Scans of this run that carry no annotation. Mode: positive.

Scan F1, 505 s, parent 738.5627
149.134 : 47 | 245.149 : 84 | 281.277 : 43 | 315.230 : 999 | 333.243 : 567
423.321 : 42 | 441.322 : 70 | 441.350 : 46 | 459.313 : 260 | 703.507 : 98
721.530 : 59

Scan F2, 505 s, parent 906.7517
302.232 : 51 | 348.237 : 999 | 609.424 : 192 | 627.454 : 49 | 627.481 : 707
627.503 : 307 | 906.754 : 156

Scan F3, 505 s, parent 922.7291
318.206 : 140 | 363.068 : 47 | 364.215 : 999 | 515.378 : 41 | 625.458 : 45
643.473 : 131 | 644.465 : 153

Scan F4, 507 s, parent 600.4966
133.100 : 41 | 302.248 : 289 | 311.249 : 42 | 320.234 : 53 | 321.241 : 999
439.365 : 50 | 565.444 : 85 | 582.446 : 129

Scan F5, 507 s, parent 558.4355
88.076 : 16 | 102.091 : 15 | 149.022 : 22 | 245.224 : 48 | 256.263 : 372
263.236 : 93 | 280.262 : 121 | 558.435 : 999

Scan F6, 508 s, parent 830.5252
222.075 : 37 | 250.070 : 82 | 256.266 : 71 | 378.158 : 43 | 491.252 : 67
529.311 : 59 | 547.312 : 123 | 558.447 : 35 | 632.379 : 37 | 632.403 : 127
660.395 : 476 | 661.395 : 26 | 699.413 : 25 | 717.434 : 81 | 802.546 : 44
812.529 : 44 | 812.587 : 35 | 830.527 : 999

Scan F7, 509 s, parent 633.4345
95.086 : 36 | 109.103 : 39 | 139.080 : 19 | 263.242 : 40 | 337.300 : 15
353.329 : 77 | 354.132 : 139 | 354.294 : 62 | 354.330 : 62 | 354.347 : 139
598.472 : 151 | 615.496 : 122 | 633.437 : 999

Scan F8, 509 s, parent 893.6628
170.997 : 43 | 225.042 : 170 | 239.053 : 45 | 279.090 : 79 | 333.151 : 68
334.154 : 91 | 335.153 : 999 | 614.407 : 250 | 893.658 : 77

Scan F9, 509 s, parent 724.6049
263.237 : 50 | 280.265 : 71 | 353.306 : 97 | 409.331 : 514 | 425.995 : 43
427.342 : 999 | 445.336 : 41 | 724.606 : 287

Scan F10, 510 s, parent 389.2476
69.072 : 39 | 105.034 : 118 | 107.086 : 24 | 133.070 : 27 | 163.073 : 132
225.092 : 35 | 302.231 : 40 | 389.253 : 999

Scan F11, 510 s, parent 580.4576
263.233 : 52 | 301.138 : 328 | 301.202 : 760 | 302.195 : 166 | 302.245 : 999
527.377 : 74

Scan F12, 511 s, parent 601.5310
93.072 : 105 | 109.102 : 44 | 147.123 : 51 | 149.130 : 44 | 263.237 : 49
280.258 : 81 | 305.246 : 777 | 322.273 : 999 | 323.198 : 103 | 584.436 : 58

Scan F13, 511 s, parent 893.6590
225.040 : 121 | 279.089 : 95 | 333.144 : 99 | 334.154 : 66 | 335.151 : 999
614.403 : 280 | 614.435 : 49 | 893.646 : 77

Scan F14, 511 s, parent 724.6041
245.227 : 41 | 263.239 : 62 | 280.263 : 96 | 353.309 : 92 | 409.332 : 415
427.341 : 999 | 445.356 : 52 | 724.602 : 358

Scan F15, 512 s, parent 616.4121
81.072 : 48 | 89.064 : 75 | 133.086 : 61 | 158.971 : 201 | 167.023 : 69
172.986 : 140 | 187.008 : 109 | 227.036 : 598 | 281.082 : 111 | 337.147 : 876
337.279 : 49 | 338.144 : 146 | 339.286 : 999 | 581.437 : 64 | 598.458 : 130
599.436 : 130

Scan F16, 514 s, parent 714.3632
133.065 : 122 | 145.065 : 105 | 147.080 : 101 | 163.075 : 327 | 189.095 : 104
251.109 : 144 | 367.253 : 101 | 399.233 : 106 | 435.309 : 126 | 563.229 : 179
625.468 : 132 | 661.446 : 107 | 661.524 : 126 | 678.518 : 118 | 679.477 : 187
679.509 : 197 | 696.502 : 259 | 714.359 : 999

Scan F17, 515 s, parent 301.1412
69.076 : 999 | 79.056 : 428 | 91.057 : 153

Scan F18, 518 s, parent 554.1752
73.048 : 129 | 207.031 : 301 | 223.062 : 440 | 265.018 : 41 | 266.998 : 519
281.048 : 391 | 297.078 : 50 | 341.016 : 79 | 353.958 : 76 | 355.068 : 999
371.099 : 739

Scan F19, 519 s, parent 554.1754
73.048 : 137 | 207.031 : 182 | 223.064 : 375 | 251.201 : 48 | 265.019 : 44
266.999 : 439 | 281.052 : 348 | 297.084 : 65 | 341.024 : 88 | 355.070 : 999
371.102 : 710

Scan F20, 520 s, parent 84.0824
41.041 : 418 | 42.036 : 999 | 43.057 : 206

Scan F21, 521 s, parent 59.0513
41.040 : 86 | 42.012 : 104 | 43.021 : 999 | 59.051 : 41

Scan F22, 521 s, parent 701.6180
355.304 : 60 | 367.304 : 44 | 384.326 : 469 | 401.351 : 360 | 665.593 : 999
683.601 : 209 | 701.617 : 337

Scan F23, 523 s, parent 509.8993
105.071 : 117 | 107.052 : 187 | 119.050 : 83 | 121.065 : 84 | 133.065 : 110
163.076 : 109 | 207.100 : 110 | 256.260 : 999 | 256.275 : 155 | 257.268 : 215
308.286 : 134

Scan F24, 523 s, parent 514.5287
256.264 : 331 | 257.267 : 999 | 258.270 : 976 | 259.274 : 318

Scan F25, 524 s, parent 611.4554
256.264 : 999 | 279.239 : 117 | 282.287 : 59 | 306.165 : 70 | 310.182 : 220
320.164 : 54 | 338.335 : 83 | 356.191 : 189 | 565.439 : 445 | 576.447 : 120
583.446 : 97 | 611.447 : 512

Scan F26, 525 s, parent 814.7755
278.244 : 334 | 304.262 : 999 | 515.378 : 63 | 533.442 : 51 | 559.506 : 65
796.566 : 78 | 797.510 : 62

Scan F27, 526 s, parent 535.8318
81.069 : 50 | 147.062 : 101 | 147.114 : 67 | 149.141 : 136 | 221.088 : 124
223.204 : 42 | 256.255 : 133 | 256.269 : 999 | 280.266 : 70 | 281.056 : 745
282.277 : 465 | 282.288 : 93 | 341.016 : 205

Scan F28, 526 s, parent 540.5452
83.086 : 42 | 88.076 : 43 | 100.075 : 43 | 247.240 : 50 | 248.244 : 49
256.262 : 999 | 257.267 : 558 | 258.269 : 538 | 259.271 : 137 | 265.252 : 65
266.258 : 51 | 267.258 : 55 | 282.279 : 222 | 283.281 : 175 | 284.285 : 252
285.290 : 62

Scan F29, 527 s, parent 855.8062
293.268 : 181 | 302.276 : 49 | 413.398 : 65 | 433.902 : 551 | 434.405 : 332
442.901 : 82 | 443.416 : 104 | 574.526 : 999 | 574.551 : 412 | 575.039 : 702
575.443 : 68 | 575.514 : 68

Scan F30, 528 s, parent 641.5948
276.234 : 296 | 318.275 : 553 | 360.327 : 999

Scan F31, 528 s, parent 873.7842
282.280 : 515 | 283.287 : 103 | 338.198 : 226 | 339.207 : 374 | 340.204 : 262
341.201 : 406 | 450.870 : 302 | 451.369 : 634 | 451.873 : 925 | 452.370 : 273
592.015 : 434 | 592.411 : 123 | 592.509 : 999 | 593.023 : 225 | 619.477 : 244
621.479 : 188 | 732.647 : 106 | 733.126 : 136

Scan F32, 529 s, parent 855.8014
282.279 : 162 | 293.262 : 139 | 433.897 : 547 | 434.396 : 143 | 442.907 : 93
556.445 : 56 | 574.457 : 61 | 574.532 : 999 | 575.035 : 607

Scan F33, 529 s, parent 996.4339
293.260 : 69 | 433.900 : 312 | 442.906 : 138 | 443.395 : 45 | 574.532 : 999
575.039 : 294 | 979.659 : 54 | 979.687 : 48

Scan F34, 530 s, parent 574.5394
95.088 : 67 | 161.132 : 50 | 264.274 : 177 | 265.252 : 64 | 282.282 : 190
293.263 : 908 | 293.761 : 203 | 300.290 : 103 | 302.264 : 112 | 302.769 : 77
304.247 : 345 | 433.894 : 872 | 434.395 : 247 | 442.897 : 104 | 538.439 : 413
539.411 : 69 | 556.457 : 999 | 574.535 : 616

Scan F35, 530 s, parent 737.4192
149.128 : 7 | 161.131 : 7 | 237.112 : 20 | 332.198 : 7 | 401.224 : 50
455.305 : 28 | 456.353 : 53 | 456.427 : 16 | 501.319 : 157 | 505.291 : 12
613.480 : 14 | 684.587 : 19 | 701.389 : 20 | 719.420 : 156 | 719.474 : 37
737.422 : 999

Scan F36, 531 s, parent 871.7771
105.073 : 64 | 282.280 : 105 | 308.745 : 110 | 309.237 : 999 | 337.196 : 57
355.294 : 78 | 384.318 : 102 | 449.378 : 220 | 449.872 : 800 | 450.367 : 88
450.887 : 177 | 572.441 : 124 | 590.015 : 126 | 590.438 : 202 | 590.497 : 100
590.519 : 340 | 591.008 : 152 | 681.591 : 190

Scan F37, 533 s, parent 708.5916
81.071 : 58 | 189.091 : 44 | 314.266 : 51 | 381.289 : 182 | 409.307 : 999
409.360 : 116 | 427.315 : 354 | 427.340 : 125 | 427.358 : 103

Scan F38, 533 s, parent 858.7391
97.101 : 48 | 361.381 : 136 | 379.394 : 650 | 397.404 : 207 | 415.414 : 999
577.463 : 327

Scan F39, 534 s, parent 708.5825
125.133 : 43 | 159.118 : 48 | 167.143 : 66 | 282.285 : 150 | 283.173 : 160
313.278 : 158 | 363.309 : 48 | 381.314 : 323 | 391.360 : 75 | 391.391 : 75
409.309 : 999 | 409.345 : 180 | 409.400 : 232 | 427.318 : 470 | 427.342 : 118
427.359 : 289

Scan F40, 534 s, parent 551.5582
107.046 : 43 | 247.245 : 65 | 265.262 : 126 | 270.277 : 999 | 282.279 : 370
282.300 : 87

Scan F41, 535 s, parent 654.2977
105.072 : 82 | 121.063 : 78 | 133.064 : 405 | 145.065 : 107 | 147.080 : 301
163.074 : 308 | 173.084 : 105 | 181.085 : 161 | 207.102 : 98 | 247.239 : 89
249.151 : 89 | 265.251 : 134 | 267.148 : 77 | 282.277 : 999 | 313.140 : 83
373.185 : 489 | 524.400 : 76 | 654.299 : 186

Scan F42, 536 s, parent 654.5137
107.049 : 191 | 111.119 : 73 | 133.066 : 345 | 135.081 : 81 | 145.066 : 97
147.081 : 256 | 163.076 : 347 | 181.088 : 180 | 195.107 : 82 | 205.130 : 77
207.099 : 123 | 237.093 : 74 | 249.149 : 85 | 265.255 : 162 | 277.127 : 89
282.282 : 999 | 365.324 : 92 | 373.190 : 461

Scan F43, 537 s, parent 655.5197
107.051 : 326 | 133.065 : 612 | 145.068 : 415 | 147.080 : 434 | 163.078 : 768
164.085 : 221 | 184.030 : 390 | 207.106 : 372 | 247.237 : 449 | 265.256 : 398
282.280 : 986 | 283.281 : 818 | 296.149 : 198 | 338.199 : 999 | 373.181 : 222
374.207 : 417 | 374.308 : 306 | 638.452 : 218

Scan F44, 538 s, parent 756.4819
81.068 : 48 | 83.089 : 49 | 133.063 : 52 | 142.125 : 50 | 163.075 : 149
189.092 : 54 | 247.245 : 100 | 265.255 : 164 | 282.279 : 999 | 307.128 : 90
325.144 : 86 | 355.296 : 56 | 384.323 : 132 | 439.185 : 62 | 439.340 : 50
457.198 : 101 | 457.376 : 76 | 721.595 : 85

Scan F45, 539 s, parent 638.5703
109.102 : 40 | 111.116 : 69 | 151.147 : 43 | 247.242 : 109 | 265.252 : 148
282.277 : 999 | 339.295 : 71 | 339.321 : 75 | 357.301 : 51

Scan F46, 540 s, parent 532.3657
80.050 : 459 | 89.058 : 323 | 109.061 : 71 | 228.105 : 310 | 313.285 : 121
435.379 : 999 | 496.387 : 152

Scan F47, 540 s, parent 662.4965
177.159 : 65 | 179.141 : 130 | 198.042 : 68 | 243.110 : 114 | 282.285 : 326
335.258 : 89 | 339.240 : 89 | 351.249 : 410 | 363.328 : 185 | 380.325 : 142
381.296 : 781 | 381.326 : 284 | 609.447 : 539 | 609.470 : 480 | 627.452 : 999
627.468 : 365 | 644.518 : 123 | 645.457 : 123

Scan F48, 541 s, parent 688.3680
105.070 : 848 | 119.048 : 106 | 203.096 : 133 | 219.086 : 102 | 271.136 : 119
271.285 : 110 | 285.167 : 386 | 384.321 : 136 | 403.218 : 97 | 411.192 : 98
413.227 : 86 | 431.230 : 612 | 511.233 : 163 | 549.266 : 282 | 551.283 : 325
652.568 : 100 | 652.598 : 269 | 671.335 : 999

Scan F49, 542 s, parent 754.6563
282.280 : 248 | 355.306 : 83 | 381.338 : 64 | 384.314 : 107 | 384.336 : 70
401.350 : 66 | 437.361 : 372 | 437.382 : 80 | 455.373 : 999 | 683.550 : 43
736.518 : 45 | 736.537 : 112

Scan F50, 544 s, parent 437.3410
97.101 : 14 | 105.069 : 10 | 111.044 : 10 | 121.104 : 21 | 149.023 : 11
163.077 : 12 | 173.101 : 25 | 175.115 : 12 | 363.323 : 36 | 391.351 : 37
395.319 : 56 | 401.302 : 94 | 419.337 : 38 | 437.338 : 999

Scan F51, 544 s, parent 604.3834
87.047 : 142 | 109.095 : 91 | 121.064 : 119 | 135.116 : 101 | 163.075 : 166
177.128 : 904 | 207.102 : 591 | 208.178 : 94 | 219.139 : 161 | 263.162 : 999
279.262 : 109 | 291.199 : 185 | 291.274 : 148 | 292.274 : 223 | 475.213 : 189
475.237 : 307 | 551.476 : 102 | 604.377 : 823

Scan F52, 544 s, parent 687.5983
105.070 : 57 | 143.088 : 42 | 370.310 : 175 | 384.322 : 192 | 384.345 : 55
387.335 : 115 | 387.355 : 41 | 401.347 : 135 | 651.574 : 999 | 669.482 : 48
669.575 : 133 | 669.603 : 48 | 669.624 : 199

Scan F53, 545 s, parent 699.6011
355.298 : 52 | 382.312 : 192 | 384.328 : 277 | 399.334 : 170 | 401.352 : 202
663.579 : 999 | 681.555 : 67 | 681.588 : 162 | 699.601 : 335

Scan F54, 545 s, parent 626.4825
171.122 : 239 | 183.138 : 247 | 189.126 : 188 | 282.276 : 307 | 283.245 : 307
296.310 : 314 | 313.271 : 162 | 411.376 : 278 | 437.340 : 191 | 438.341 : 287
510.379 : 206 | 549.465 : 803 | 573.460 : 219 | 573.485 : 875 | 590.443 : 333
591.423 : 999 | 591.489 : 444 | 609.470 : 338

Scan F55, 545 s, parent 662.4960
81.072 : 61 | 93.069 : 49 | 95.083 : 82 | 159.120 : 43 | 161.133 : 64
169.101 : 44 | 183.116 : 68 | 199.151 : 95 | 215.189 : 148 | 335.252 : 338
367.277 : 97 | 609.450 : 999 | 626.469 : 211 | 627.448 : 296 | 627.472 : 253
627.487 : 84 | 645.429 : 171 | 662.498 : 174

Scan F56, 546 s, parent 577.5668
135.116 : 75 | 247.237 : 78 | 265.254 : 138 | 270.288 : 91 | 282.278 : 576
296.293 : 285 | 397.348 : 999 | 398.352 : 67 | 415.360 : 151

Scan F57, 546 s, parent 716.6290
382.305 : 99 | 384.325 : 174 | 399.335 : 187 | 401.340 : 56 | 401.361 : 124
663.579 : 999 | 681.594 : 232 | 698.538 : 51 | 699.595 : 453

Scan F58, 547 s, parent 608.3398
139.108 : 15 | 145.028 : 30 | 151.112 : 46 | 163.153 : 19 | 177.056 : 148
178.058 : 55 | 223.204 : 26 | 230.030 : 58 | 335.251 : 15 | 353.248 : 21
537.439 : 24 | 573.437 : 54 | 590.328 : 20 | 590.354 : 13 | 590.397 : 63
590.420 : 122 | 590.496 : 20 | 608.343 : 999

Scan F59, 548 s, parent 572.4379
95.087 : 80 | 109.101 : 58 | 123.110 : 70 | 135.117 : 64 | 254.214 : 63
264.267 : 193 | 265.253 : 103 | 278.213 : 59 | 282.279 : 179 | 300.286 : 82
313.266 : 56 | 518.474 : 126 | 536.467 : 565 | 537.413 : 55 | 537.433 : 92
554.434 : 149 | 554.477 : 999 | 572.446 : 199

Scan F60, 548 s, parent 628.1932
73.048 : 84 | 207.032 : 106 | 223.063 : 264 | 267.000 : 305 | 281.051 : 246
297.081 : 45 | 341.017 : 187 | 355.071 : 999 | 371.101 : 639 | 429.087 : 149
445.120 : 146

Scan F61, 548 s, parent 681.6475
266.997 : 41 | 355.069 : 61 | 364.354 : 65 | 381.384 : 300 | 645.622 : 999
663.615 : 128 | 663.643 : 160 | 681.649 : 432

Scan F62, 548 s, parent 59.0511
42.011 : 77 | 43.021 : 999 | 59.052 : 112

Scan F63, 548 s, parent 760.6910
384.325 : 483 | 401.344 : 170 | 401.361 : 154 | 665.604 : 999 | 665.654 : 44
683.597 : 45 | 683.616 : 89 | 701.605 : 181 | 701.636 : 238 | 706.585 : 68
707.611 : 68 | 742.622 : 70 | 760.694 : 71

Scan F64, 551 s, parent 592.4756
391.353 : 106 | 409.362 : 116 | 465.392 : 468 | 483.401 : 320 | 539.426 : 92
557.437 : 999

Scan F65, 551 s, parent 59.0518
41.043 : 170 | 42.012 : 114 | 43.021 : 999 | 44.027 : 57

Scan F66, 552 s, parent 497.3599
60.082 : 77 | 81.072 : 493 | 95.090 : 291 | 139.110 : 235 | 140.074 : 294
168.066 : 452 | 497.359 : 999

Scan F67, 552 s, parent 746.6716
384.322 : 341 | 401.350 : 284 | 665.590 : 999 | 683.597 : 280 | 701.612 : 519
723.600 : 474 | 746.668 : 69

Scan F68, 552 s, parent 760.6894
384.326 : 256 | 401.352 : 321 | 665.593 : 999 | 683.608 : 215 | 701.616 : 542
760.679 : 124

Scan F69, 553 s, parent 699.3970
105.070 : 98 | 121.101 : 52 | 145.100 : 95 | 159.114 : 42 | 355.298 : 69
382.310 : 93 | 384.319 : 285 | 393.346 : 44 | 399.338 : 185 | 400.318 : 163
401.350 : 157 | 663.586 : 999 | 665.594 : 43 | 665.615 : 58 | 681.594 : 563
681.659 : 59 | 699.396 : 52

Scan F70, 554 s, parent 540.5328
256.261 : 227 | 283.256 : 21 | 284.288 : 30 | 311.292 : 292 | 540.532 : 999

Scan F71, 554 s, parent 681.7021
100.113 : 66 | 364.357 : 145 | 381.383 : 344 | 645.624 : 999 | 646.633 : 63
663.635 : 290

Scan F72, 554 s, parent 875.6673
100.114 : 58 | 195.036 : 113 | 364.354 : 242 | 381.383 : 627 | 645.622 : 999
663.639 : 221 | 681.642 : 781 | 875.673 : 165

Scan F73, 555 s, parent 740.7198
364.357 : 68 | 381.382 : 285 | 384.323 : 146 | 401.351 : 52 | 645.626 : 999
663.634 : 327 | 681.645 : 827

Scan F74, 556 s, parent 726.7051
364.358 : 70 | 381.383 : 291 | 645.626 : 999 | 663.635 : 268 | 681.648 : 742

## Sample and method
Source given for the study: unidentified soil organisms
Acquired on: TripleTOF 5600
Study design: Untargeted metabolomics of soil samples was used to study how soil metabolites change under different nitrogen deposition conditions.
Sample: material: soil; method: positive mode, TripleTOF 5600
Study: Nitrogen deposition soil samples
MassIVE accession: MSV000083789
